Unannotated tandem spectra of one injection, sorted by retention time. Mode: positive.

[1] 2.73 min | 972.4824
[581.2435,0.14]
[637.3052,1.00]
[654.3309,0.25]
[972.4791,0.19]

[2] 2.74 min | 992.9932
[581.2436,0.20]
[637.3035,1.00]
[654.3271,0.20]
[659.2873,0.05]
[661.2894,0.06]
[662.2983,0.09]
[695.3557,0.78]
[992.9955,0.05]

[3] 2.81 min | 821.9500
[581.2393,0.14]
[637.2999,0.86]
[654.3271,0.17]
[656.8091,0.25]
[659.2861,1.00]
[821.9410,0.13]

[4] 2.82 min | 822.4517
[581.2409,0.16]
[637.3033,0.75]
[638.3056,0.40]
[654.3273,0.20]
[655.3378,0.11]
[656.8112,0.10]
[657.3115,0.30]
[659.2838,1.00]
[660.2907,0.52]
[822.4435,0.16]

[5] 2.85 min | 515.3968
[184.9906,0.09]
[199.1670,0.09]
[217.1773,0.13]
[295.1914,0.21]
[313.2023,0.07]
[350.2583,0.64]
[353.2668,0.32]
[387.2411,0.14]
[455.2335,0.12]
[515.3980,1.00]

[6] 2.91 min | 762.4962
[295.1947,0.14]
[313.2047,0.04]
[369.2322,0.06]
[387.2442,0.02]
[432.2271,0.58]
[450.2346,0.03]
[625.4682,0.02]
[699.5070,0.05]
[700.5101,0.09]
[762.5037,1.00]

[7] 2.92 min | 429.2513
[295.1938,0.97]
[313.2014,0.23]
[369.2299,0.17]
[371.0651,0.05]
[411.3163,0.03]
[429.2504,1.00]

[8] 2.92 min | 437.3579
[59.0626,0.18]
[195.0236,0.02]
[256.9662,0.15]
[274.9758,0.02]
[301.2058,0.03]
[316.9806,0.03]
[355.2721,0.08]
[375.2462,0.06]
[420.2576,0.04]
[437.3607,1.00]

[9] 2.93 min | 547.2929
[217.0165,1.00]
[353.2658,0.10]
[427.0088,0.06]
[487.0296,0.05]
[488.2967,0.03]
[547.2937,0.41]

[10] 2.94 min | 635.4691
[59.0618,0.21]
[195.0304,0.06]
[337.2028,0.11]
[353.2642,0.06]
[355.2154,1.00]
[372.0412,0.07]
[373.2279,0.30]
[531.2421,0.04]
[553.2549,0.10]
[555.4620,0.08]

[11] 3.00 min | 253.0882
[59.0631,0.42]
[116.9682,0.60]
[134.9793,0.04]
[195.0367,1.00]
[253.0907,0.11]

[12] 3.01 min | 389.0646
[116.9681,0.26]
[134.9796,0.04]
[195.0363,1.00]
[371.0548,0.19]
[389.0638,0.07]

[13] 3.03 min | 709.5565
[353.2664,0.34]
[379.2817,1.00]

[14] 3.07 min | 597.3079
[59.0628,0.11]
[281.2458,0.23]
[299.2572,0.10]
[317.2655,0.12]
[544.4686,0.12]
[561.4856,0.17]
[562.4897,0.46]
[579.4905,0.23]
[580.5009,0.08]
[597.3082,1.00]

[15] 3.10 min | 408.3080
[81.0193,0.15]
[178.1209,0.07]
[206.1505,0.10]
[220.1664,0.07]
[221.1749,0.65]
[250.1776,1.00]
[266.1734,0.38]
[362.3033,0.20]
[406.2919,0.24]
[408.3098,0.66]

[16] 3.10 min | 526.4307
[89.0610,0.04]
[133.0850,0.15]
[177.1103,0.03]
[185.0744,0.02]
[186.0799,0.02]
[195.0344,0.06]
[327.2023,0.36]
[472.4140,0.04]
[509.4227,0.05]
[526.4272,1.00]

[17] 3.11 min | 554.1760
[207.0329,0.11]
[223.0646,0.29]
[267.0012,0.25]
[281.0479,0.17]
[281.0601,0.11]
[297.0808,0.08]
[355.0691,0.79]
[371.1017,1.00]
[445.1192,0.08]
[554.1768,0.23]

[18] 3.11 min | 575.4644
[59.0642,0.02]
[241.1959,0.03]
[279.2300,0.03]
[321.2074,0.04]
[433.3248,0.05]
[461.3671,0.10]
[521.4192,0.09]
[539.4645,0.13]
[557.4526,0.43]
[575.4628,1.00]

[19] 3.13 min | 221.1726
[83.0027,1.00]
[98.9797,0.49]
[100.9807,0.49]
[101.0077,0.61]
[116.9703,0.53]
[118.9792,0.80]
[143.0547,0.88]
[161.0265,0.77]
[161.1026,0.46]
[193.1538,0.51]

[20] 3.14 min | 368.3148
[81.0716,0.08]
[149.0218,0.09]
[175.1489,0.19]
[193.1634,0.17]
[211.1653,0.09]
[228.1943,0.25]
[333.2151,0.20]
[333.2798,0.10]
[350.2979,0.20]
[368.3129,1.00]

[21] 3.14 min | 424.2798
[133.0840,0.04]
[237.1507,0.24]
[239.1474,0.11]
[323.2226,0.04]
[364.1955,0.04]
[389.3506,0.04]
[407.3202,0.09]
[407.3406,0.16]
[422.2689,0.19]
[424.2797,1.00]

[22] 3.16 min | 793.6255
[221.1728,0.26]
[222.1832,0.05]
[249.1771,0.04]
[250.1780,0.32]
[266.1738,0.16]
[362.3033,0.12]
[406.2950,0.15]
[408.3077,1.00]
[599.4600,0.10]
[793.6325,0.34]

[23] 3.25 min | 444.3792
[59.0627,0.71]
[100.1127,0.04]
[310.2147,0.10]
[311.2941,0.05]
[323.2254,0.05]
[324.2296,0.23]
[328.2236,0.03]
[342.2372,0.06]
[384.2522,0.09]
[444.3803,1.00]

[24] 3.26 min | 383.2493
[309.2095,0.03]
[323.2266,1.00]
[324.2341,0.03]
[341.2359,0.21]
[383.2509,0.22]

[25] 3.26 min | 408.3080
[81.0192,0.17]
[149.0232,0.27]
[195.1223,0.18]
[221.1735,0.77]
[250.1756,1.00]
[266.1691,0.31]
[278.2067,0.27]
[362.2992,0.25]
[406.2959,0.18]
[408.3075,1.00]

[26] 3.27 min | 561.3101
[217.0168,1.00]
[367.2802,0.11]
[561.3097,0.30]

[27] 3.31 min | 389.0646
[116.9675,0.26]
[134.9798,0.06]
[195.0353,1.00]
[329.2405,0.07]
[371.0526,0.20]
[389.0658,0.05]

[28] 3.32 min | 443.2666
[309.2091,0.39]
[323.2248,1.00]
[327.2176,0.12]
[341.2346,0.25]
[383.2496,0.28]
[401.2602,0.05]

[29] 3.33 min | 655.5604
[59.0624,0.11]
[525.1817,0.04]
[526.1773,0.07]
[581.2385,0.04]
[582.2477,0.17]
[595.4237,0.03]
[638.3085,0.63]
[655.5582,1.00]

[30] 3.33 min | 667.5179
[309.2104,0.22]
[323.2246,0.41]
[327.2182,0.06]
[341.2349,0.10]
[383.2327,0.01]
[383.2543,0.04]
[401.2662,0.04]
[607.4935,0.33]
[667.5181,1.00]

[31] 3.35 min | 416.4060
[149.1302,0.05]
[281.2499,0.12]
[299.2606,0.06]
[345.3520,0.17]
[363.3600,0.42]
[381.3739,1.00]
[399.2473,0.08]
[399.3188,0.09]
[399.3511,0.07]
[416.4012,0.09]

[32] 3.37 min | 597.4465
[219.1724,0.07]
[281.2482,0.06]
[299.2594,0.06]
[319.2248,0.06]
[544.4798,0.11]
[561.4954,0.06]
[562.4916,0.57]
[579.4951,0.08]
[580.4973,0.31]
[597.4459,1.00]

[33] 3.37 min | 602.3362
[81.0190,0.06]
[217.0175,0.99]
[220.1668,0.07]
[221.1744,0.61]
[222.1834,0.06]
[250.1781,0.61]
[266.1721,0.23]
[362.3016,0.26]
[408.3073,1.00]
[602.3370,0.89]

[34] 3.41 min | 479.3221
[59.0625,0.39]
[283.1095,0.03]
[416.9836,0.05]
[479.3236,1.00]

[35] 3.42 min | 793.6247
[220.1682,0.13]
[221.1745,0.48]
[222.1864,0.06]
[250.1767,0.35]
[266.1717,0.16]
[295.1694,0.06]
[362.2990,0.21]
[408.3087,1.00]
[599.4650,0.19]
[793.6283,0.65]

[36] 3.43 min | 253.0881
[59.0623,0.39]
[116.9681,0.59]
[134.9780,0.05]
[195.0358,1.00]
[253.0891,0.10]

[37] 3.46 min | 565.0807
[116.9680,0.05]
[195.0368,0.23]
[268.9501,0.05]
[310.9932,0.03]
[311.0099,0.05]
[329.0080,0.12]
[371.0544,1.00]
[509.1827,0.08]
[529.2485,0.05]
[565.0858,0.08]

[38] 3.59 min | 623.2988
[59.0625,0.14]
[165.0938,0.03]
[195.0368,0.03]
[371.0600,0.11]
[429.1024,0.02]
[429.2305,0.03]
[429.2603,0.03]
[561.2051,0.03]
[561.2617,0.02]
[623.3015,1.00]

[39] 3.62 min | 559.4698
[201.0430,0.20]
[219.0545,0.03]
[293.2519,0.02]
[305.2426,0.02]
[365.3194,0.10]
[447.3333,0.03]
[455.2129,0.03]
[523.4453,0.06]
[541.4655,0.07]
[559.4725,1.00]

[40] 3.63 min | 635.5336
[59.0622,0.13]
[195.0375,0.04]
[250.1819,0.08]
[381.2863,0.04]
[383.3019,0.03]
[441.3061,0.04]
[501.2744,0.05]
[517.2440,0.02]
[555.2735,0.05]
[635.5327,1.00]

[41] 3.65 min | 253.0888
[59.0626,0.38]
[116.9679,0.57]
[134.9793,0.04]
[195.0357,1.00]
[253.0886,0.11]

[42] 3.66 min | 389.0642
[116.9679,0.28]
[134.9783,0.04]
[195.0358,1.00]
[371.0535,0.20]
[389.0645,0.07]

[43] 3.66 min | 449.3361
[59.0619,1.00]
[129.0567,0.21]
[342.2909,0.12]
[342.3134,0.28]
[343.0258,0.11]
[381.3046,0.08]
[407.3548,0.12]
[414.3307,0.61]
[414.3480,0.09]
[432.3420,0.56]

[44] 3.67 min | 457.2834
[323.2258,1.00]
[341.2350,0.25]
[396.9925,0.08]
[397.2615,0.13]
[457.2834,0.90]

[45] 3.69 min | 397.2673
[116.9656,0.03]
[149.0240,0.20]
[150.0276,0.10]
[249.0843,0.03]
[262.1539,0.02]
[323.2251,0.43]
[341.2301,0.10]
[379.3087,0.04]
[380.2169,0.06]
[397.2722,1.00]

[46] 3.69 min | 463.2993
[104.9923,0.07]
[329.2423,0.05]
[381.2975,1.00]
[403.2770,0.20]
[463.2977,0.25]

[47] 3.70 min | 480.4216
[89.0602,0.09]
[133.0846,0.17]
[223.0636,0.08]
[281.0587,0.10]
[297.0822,0.24]
[371.1023,0.16]
[445.2766,0.54]
[463.2773,0.16]
[463.4012,1.00]
[480.4227,0.81]

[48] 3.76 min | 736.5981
[341.3035,0.30]
[342.3075,0.43]
[359.3143,0.43]
[360.3181,0.66]
[361.3210,0.40]
[376.3401,0.27]
[377.3446,0.38]
[378.2887,1.00]
[378.3474,0.25]
[557.4419,0.92]

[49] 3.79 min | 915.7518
[378.2893,0.49]
[557.4423,1.00]
[557.9460,0.04]
[736.5938,0.24]
[915.7547,0.03]

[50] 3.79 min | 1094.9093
[376.3417,0.04]
[377.3458,0.04]
[378.2899,0.24]
[557.4437,1.00]
[557.9456,0.06]
[736.5979,0.32]
[915.7332,0.03]
[915.7595,0.04]

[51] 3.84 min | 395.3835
[59.0648,0.10]
[195.0368,0.11]
[196.1232,0.10]
[201.0449,0.49]
[233.2282,0.11]
[359.3725,0.18]
[377.3430,0.13]
[377.3752,0.23]
[378.3259,0.17]
[395.3859,1.00]

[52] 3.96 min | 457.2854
[323.2255,1.00]
[341.2351,0.20]
[396.9906,0.03]
[397.2614,0.14]
[457.2836,0.87]

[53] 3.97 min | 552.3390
[184.0717,0.05]
[217.0177,1.00]
[355.0725,0.04]
[358.3036,0.17]
[358.3682,0.63]
[372.2180,0.04]

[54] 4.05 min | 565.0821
[116.9676,0.03]
[195.0364,0.29]
[268.9502,0.04]
[311.0047,0.04]
[329.0066,0.15]
[371.0544,1.00]
[565.0843,0.06]

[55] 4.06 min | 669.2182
[59.0626,0.24]
[195.0374,0.03]
[279.0950,0.02]
[381.2970,0.01]
[429.2153,0.03]
[563.2957,0.03]
[606.4434,0.02]
[609.1731,0.02]
[609.2916,0.03]
[669.2225,1.00]

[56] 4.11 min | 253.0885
[59.0630,0.36]
[114.9525,0.04]
[116.9685,0.72]
[134.9780,0.05]
[152.9883,0.03]
[195.0366,1.00]
[253.0911,0.10]

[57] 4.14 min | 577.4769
[279.2314,0.30]
[280.2371,0.27]
[376.3218,0.04]
[391.3542,0.07]
[524.4559,0.15]
[541.4616,0.11]
[542.4442,0.04]
[542.4761,0.07]
[559.4719,0.22]
[560.4719,1.00]

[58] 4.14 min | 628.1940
[223.0669,0.27]
[267.0012,0.22]
[281.0518,0.25]
[297.0820,0.15]
[355.0725,0.91]
[371.1011,1.00]
[429.0921,0.12]
[445.1165,0.19]
[566.2254,0.13]
[628.1963,0.70]

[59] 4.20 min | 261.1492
[98.9767,1.00]
[99.9809,0.50]
[141.0006,0.17]
[142.0318,0.04]
[158.0138,0.09]
[158.9923,0.07]
[159.9981,0.22]
[160.0356,0.27]
[183.0504,0.14]

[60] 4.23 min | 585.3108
[116.9681,0.08]
[195.0360,1.00]
[423.3038,0.04]
[585.3091,0.18]

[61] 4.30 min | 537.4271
[59.0622,0.30]
[195.0342,0.07]
[282.0639,0.26]
[323.2223,0.06]
[327.9616,0.07]
[416.0524,0.07]
[417.1658,0.10]
[457.3675,0.08]
[520.1459,0.25]
[537.4235,1.00]

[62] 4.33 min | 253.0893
[59.0623,0.47]
[114.9528,0.03]
[116.9680,0.67]
[134.9786,0.07]
[195.0354,1.00]
[253.0872,0.11]

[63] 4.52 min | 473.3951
[59.0623,1.00]
[116.9677,0.11]
[195.0360,0.63]
[201.0416,0.06]
[237.0848,0.24]
[279.0955,0.27]
[292.9872,0.04]
[323.2238,0.05]
[413.2707,0.07]
[473.3888,0.69]

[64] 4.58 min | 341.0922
[91.0582,0.18]
[112.0857,0.19]
[152.0624,0.34]
[156.1546,0.18]
[165.0689,0.21]
[182.0729,0.20]
[229.0468,1.00]
[251.0425,0.23]
[264.1638,0.24]
[324.3283,0.46]

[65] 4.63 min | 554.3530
[217.0175,1.00]
[360.3238,0.06]
[371.1010,0.03]
[554.3490,0.22]

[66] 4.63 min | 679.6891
[59.0624,0.17]
[322.3164,0.14]
[323.3261,0.18]
[324.3225,0.13]
[338.3407,0.18]
[339.3455,0.75]
[340.3509,1.00]
[341.0957,0.22]
[341.3519,0.87]
[342.3618,0.24]

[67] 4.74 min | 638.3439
[223.0515,0.03]
[279.1138,0.04]
[335.1759,0.04]
[453.1217,0.06]
[509.1830,0.22]
[565.2456,0.17]
[621.3083,1.00]

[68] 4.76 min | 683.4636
[59.0621,0.08]
[510.1891,0.03]
[511.1845,0.04]
[566.2654,0.03]
[567.2606,0.04]
[622.3126,0.15]
[623.3168,0.32]
[624.4402,0.03]
[643.3127,0.02]
[683.4616,1.00]

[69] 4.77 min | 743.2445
[59.0618,0.13]
[122.0774,0.07]
[122.0902,0.02]
[123.0938,0.05]
[339.3408,0.02]
[644.2688,0.04]
[683.2734,0.04]
[685.2375,0.04]
[740.8552,0.03]
[743.2390,1.00]

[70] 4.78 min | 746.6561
[125.1090,0.05]
[184.0740,0.06]
[360.3222,0.42]
[409.3286,1.00]
[746.6557,0.21]

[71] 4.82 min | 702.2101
[223.0627,0.14]
[281.0520,0.13]
[341.0213,0.20]
[355.0692,0.57]
[371.1015,0.48]
[429.0897,0.35]
[445.1175,0.33]
[643.2931,0.94]
[644.2955,1.00]
[702.2119,0.90]

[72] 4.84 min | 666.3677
[509.1837,0.10]
[565.2443,0.10]
[621.3090,0.96]
[666.3677,1.00]

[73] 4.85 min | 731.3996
[111.0916,1.00]
[184.0740,0.10]
[621.3231,0.04]
[643.2968,0.12]
[713.5285,0.06]

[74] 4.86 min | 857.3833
[195.0357,0.23]
[237.0826,1.00]
[857.3839,0.45]

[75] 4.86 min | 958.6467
[509.1847,0.09]
[565.2471,0.10]
[621.3096,1.00]
[958.6439,0.42]

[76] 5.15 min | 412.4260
[59.0624,1.00]
[100.1117,0.31]
[148.8863,0.18]
[218.0214,0.34]
[232.9808,0.92]
[293.0013,0.45]
[352.0428,0.33]
[395.2721,0.20]
[395.3499,0.22]
[395.3910,0.40]

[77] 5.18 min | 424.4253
[59.0619,1.00]
[89.0626,0.04]
[133.0874,0.04]
[149.0219,0.05]
[239.1507,0.09]
[366.3740,0.03]
[406.2505,0.04]
[407.3332,0.06]
[424.4254,0.89]

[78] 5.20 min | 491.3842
[59.0622,0.56]
[435.2246,0.06]
[456.3470,0.16]
[456.3733,0.04]
[459.3766,0.16]
[491.3831,1.00]

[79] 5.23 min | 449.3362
[59.0626,1.00]
[195.0359,0.07]
[197.0391,0.07]
[449.3301,0.41]

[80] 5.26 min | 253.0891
[59.0631,0.39]
[116.9679,0.69]
[134.9786,0.06]
[195.0367,1.00]
[253.0923,0.10]

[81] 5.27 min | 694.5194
[458.4208,0.04]
[474.4474,0.05]
[474.4645,0.06]
[492.4887,0.03]
[579.5350,0.93]
[624.4026,0.03]
[654.4161,0.05]
[664.9792,0.05]
[694.5190,1.00]

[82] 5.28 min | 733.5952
[184.0723,0.38]
[675.5424,1.00]
[733.5908,0.45]

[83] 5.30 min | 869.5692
[184.0733,0.25]
[575.5194,0.03]
[675.5427,1.00]
[699.5416,0.04]
[869.5648,0.19]

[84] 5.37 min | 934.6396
[471.2377,0.09]
[527.3016,0.14]
[581.2399,0.08]
[637.3015,0.12]
[675.3520,0.08]
[693.3644,0.18]
[731.4171,0.12]
[749.4277,0.28]
[805.4880,0.09]
[934.6422,1.00]

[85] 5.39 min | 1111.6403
[116.9669,0.02]
[184.0725,0.02]
[195.0365,0.37]
[697.5492,0.01]
[723.5450,0.26]
[724.5222,0.02]
[739.5078,0.01]
[1111.6409,1.00]

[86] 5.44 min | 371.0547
[59.0621,0.09]
[116.9676,0.36]
[162.9441,0.23]
[195.0358,0.77]
[263.2607,0.10]
[268.9534,0.10]
[329.0091,0.18]
[353.0475,0.12]
[361.7574,0.22]
[371.0535,1.00]

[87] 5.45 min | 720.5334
[184.0775,0.06]
[280.2754,0.02]
[461.7798,0.02]
[461.8022,0.02]
[500.4860,0.12]
[518.4966,0.12]
[636.3972,0.02]
[680.4257,0.06]
[691.0023,0.06]
[720.5347,1.00]

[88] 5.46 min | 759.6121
[184.0734,0.31]
[701.5593,1.00]

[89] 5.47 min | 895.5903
[184.0736,0.23]
[701.5575,1.00]

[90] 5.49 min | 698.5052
[119.0856,0.11]
[385.2945,0.03]
[515.4628,0.02]
[519.3684,0.02]
[639.4564,0.03]
[653.4412,0.31]
[698.4994,1.00]

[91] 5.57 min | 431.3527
[116.9678,0.16]
[151.0739,0.04]
[165.0908,0.14]
[166.0939,0.12]
[167.0696,0.19]
[167.0937,0.05]
[195.0360,0.65]
[207.1020,0.05]
[237.0839,1.00]
[413.3466,0.04]

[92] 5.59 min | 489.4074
[59.0618,0.19]
[116.9668,0.02]
[195.0345,0.10]
[237.0837,0.15]
[294.9856,0.01]
[295.1333,0.02]
[379.2832,0.02]
[431.3478,0.04]
[431.3661,0.02]
[489.4053,1.00]

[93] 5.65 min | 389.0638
[116.9678,0.27]
[134.9785,0.04]
[195.0362,1.00]
[371.0578,0.18]
[389.0670,0.05]

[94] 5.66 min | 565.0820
[195.0361,0.19]
[268.9476,0.04]
[310.9959,0.03]
[329.0071,0.11]
[353.0416,0.04]
[371.0537,1.00]
[565.0739,0.08]

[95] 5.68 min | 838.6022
[184.0738,0.13]
[577.5133,0.05]
[578.5215,0.17]
[780.5552,1.00]
[838.6099,0.14]

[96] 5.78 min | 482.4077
[89.0579,0.05]
[89.0637,0.06]
[133.0837,0.07]
[177.1089,0.03]
[177.1197,0.04]
[195.0340,0.02]
[283.1764,0.52]
[465.3839,0.13]
[482.4066,1.00]

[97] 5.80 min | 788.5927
[184.0726,0.18]
[730.5365,1.00]
[788.5895,0.45]

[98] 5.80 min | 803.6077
[184.0714,0.38]
[220.1763,0.02]
[598.4948,0.07]
[609.3772,0.02]
[619.4719,0.10]
[620.4708,0.30]
[743.4515,0.06]
[744.4606,0.31]
[786.5355,0.02]
[803.6037,1.00]

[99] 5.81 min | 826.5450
[184.0738,0.02]
[621.4784,0.01]
[643.4680,0.16]
[741.5676,0.01]
[767.4612,0.14]
[768.5430,0.01]
[781.5557,0.02]
[808.5795,0.02]
[808.5948,0.01]
[826.5331,1.00]

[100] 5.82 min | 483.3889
[117.0372,0.26]
[143.0892,0.05]
[195.0366,0.03]
[199.1183,0.07]
[270.2781,0.06]
[283.1753,0.05]
[284.1787,0.07]
[409.3567,0.12]
[427.3619,0.08]
[483.3850,1.00]

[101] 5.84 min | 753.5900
[184.0725,0.30]
[548.4760,0.01]
[570.4539,0.08]
[693.4471,0.02]
[694.4496,0.12]
[753.5843,1.00]

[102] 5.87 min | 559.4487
[59.0617,1.00]
[181.0846,0.04]
[195.0339,0.08]
[356.1756,0.05]
[370.3524,0.22]
[374.1032,0.05]
[463.9913,0.24]

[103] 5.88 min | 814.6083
[184.0732,0.13]
[756.5550,1.00]
[814.6086,0.17]

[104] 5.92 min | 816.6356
[184.0721,0.11]
[757.5577,0.11]
[758.5603,1.00]

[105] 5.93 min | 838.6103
[184.0731,0.12]
[780.5535,1.00]
[838.6073,0.14]

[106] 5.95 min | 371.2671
[116.9694,0.05]
[118.9184,0.06]
[162.9475,0.24]
[195.0350,0.07]
[222.0226,0.08]
[239.1415,0.05]
[264.2662,0.17]
[329.0042,0.06]
[362.2603,0.37]
[371.2664,1.00]

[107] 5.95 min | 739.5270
[59.0626,0.04]
[184.0720,0.08]
[542.4921,0.15]
[556.5045,0.05]
[598.4914,0.10]
[598.5213,0.06]
[666.4891,0.09]
[703.5696,0.04]
[704.5826,0.07]
[739.5265,1.00]

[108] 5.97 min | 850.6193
[184.0733,0.12]
[792.5536,1.00]
[850.6093,0.19]

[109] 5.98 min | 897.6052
[184.0732,0.19]
[703.5751,1.00]
[897.6036,0.19]

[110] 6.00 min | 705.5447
[184.0730,1.00]
[185.0758,0.39]
[186.0774,0.17]
[687.5688,0.06]

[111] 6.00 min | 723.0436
[184.0727,0.02]
[462.7991,0.02]
[502.4961,0.07]
[503.5073,0.02]
[520.5082,0.06]
[521.5168,0.04]
[682.4271,0.01]
[693.5084,0.06]
[693.5329,0.03]
[723.0514,1.00]

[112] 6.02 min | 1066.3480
[184.0709,0.26]
[542.4907,0.04]
[543.4871,0.04]
[666.4767,0.11]
[667.4814,0.07]
[703.5726,1.00]
[704.5766,0.57]
[725.5557,0.77]
[726.5570,0.34]
[1066.3435,0.54]

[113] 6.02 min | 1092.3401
[184.0728,0.11]
[666.4820,0.15]
[703.5755,1.00]
[704.5703,0.10]
[704.5924,0.06]
[725.5598,0.65]
[756.5399,0.10]
[778.5421,0.20]
[898.5742,0.05]
[1092.3401,0.33]

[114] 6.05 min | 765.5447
[184.0727,0.21]
[623.4965,0.03]
[624.5067,0.41]
[666.4822,0.03]
[707.5408,0.18]
[725.5602,0.10]
[726.5589,0.07]
[756.5543,0.24]
[757.5554,0.22]
[765.5487,1.00]

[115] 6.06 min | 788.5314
[184.0721,0.46]
[361.2740,0.05]
[502.3215,0.04]
[599.5042,0.03]
[603.5334,0.62]
[647.5021,1.00]
[728.5289,0.03]
[730.5375,0.40]
[788.5205,0.70]

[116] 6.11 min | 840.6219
[184.0740,0.12]
[782.5681,1.00]
[840.6200,0.18]

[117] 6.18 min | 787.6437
[184.0735,0.30]
[727.5706,0.11]
[729.5887,1.00]

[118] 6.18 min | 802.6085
[184.0733,0.17]
[619.4696,0.22]
[743.4615,0.19]
[744.5529,1.00]

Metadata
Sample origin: Homo sapiens
Clinical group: healthy control
Method: positive mode QTOF
Material: fasted plasma
Study: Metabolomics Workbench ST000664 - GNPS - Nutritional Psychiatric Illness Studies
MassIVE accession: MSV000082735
